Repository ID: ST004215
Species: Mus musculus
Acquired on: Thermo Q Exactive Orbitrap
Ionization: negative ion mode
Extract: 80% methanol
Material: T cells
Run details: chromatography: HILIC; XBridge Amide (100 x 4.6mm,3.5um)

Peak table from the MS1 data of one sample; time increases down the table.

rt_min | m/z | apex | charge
11.84 | 672.9721 | 1.5e5 | -
11.84 | 746.9889 | 9.9e4 | -
11.84 | 89.0345 | 6.5e4 | -
11.84 | 180.0378 | 6.3e4 | -
11.84 | 530.0067 | 6.0e4 | -
11.84 | 248.9969 | 3.5e4 | -
11.87 | 141.0276 | 3.8e5 | -
11.87 | 141.0045 | 2.9e5 | -
11.87 | 130.0592 | 2.5e5 | -
11.87 | 754.9795 | 1.6e5 | -
11.87 | 140.9904 | 1.0e5 | -
11.87 | 222.9828 | 8.2e4 | -
11.87 | 378.9562 | 8.2e4 | -
11.87 | 787.9935 | 8.1e4 | -
11.87 | 130.0703 | 5.6e4 | -
11.87 | 127.0149 | 5.2e4 | -
11.87 | 542.9612 | 5.0e4 | -
11.87 | 120.0666 | 5.0e4 | -
11.87 | 238.9685 | 4.2e4 | -
11.89 | 404.0039 | 2.9e5 | -
11.89 | 404.9980 | 2.4e5 | -
11.89 | 836.9839 | 1.4e5 | -
11.89 | 182.0128 | 9.5e4 | -
11.89 | 732.0197 | 9.0e4 | -
11.89 | 869.9984 | 5.7e4 | -
11.92 | 172.0310 | 2.8e5 | -
11.92 | 664.9851 | 1.5e5 | -
11.92 | 233.1042 | 1.1e5 | -
11.92 | 146.9833 | 9.2e4 | -
11.92 | 174.0374 | 7.0e4 | -
11.92 | 96.0091 | 4.6e4 | -
11.95 | 156.0279 | 1.8e5 | -
11.95 | 140.9922 | 1.4e5 | -
11.95 | 143.0232 | 1.3e5 | -
11.95 | 140.9866 | 9.2e4 | -
11.95 | 89.0293 | 5.3e4 | -
11.98 | 180.0878 | 3.6e5 | -
11.98 | 731.0156 | 3.6e5 | -
11.98 | 336.0368 | 8.5e4 | -
11.98 | 171.0664 | 4.7e4 | -
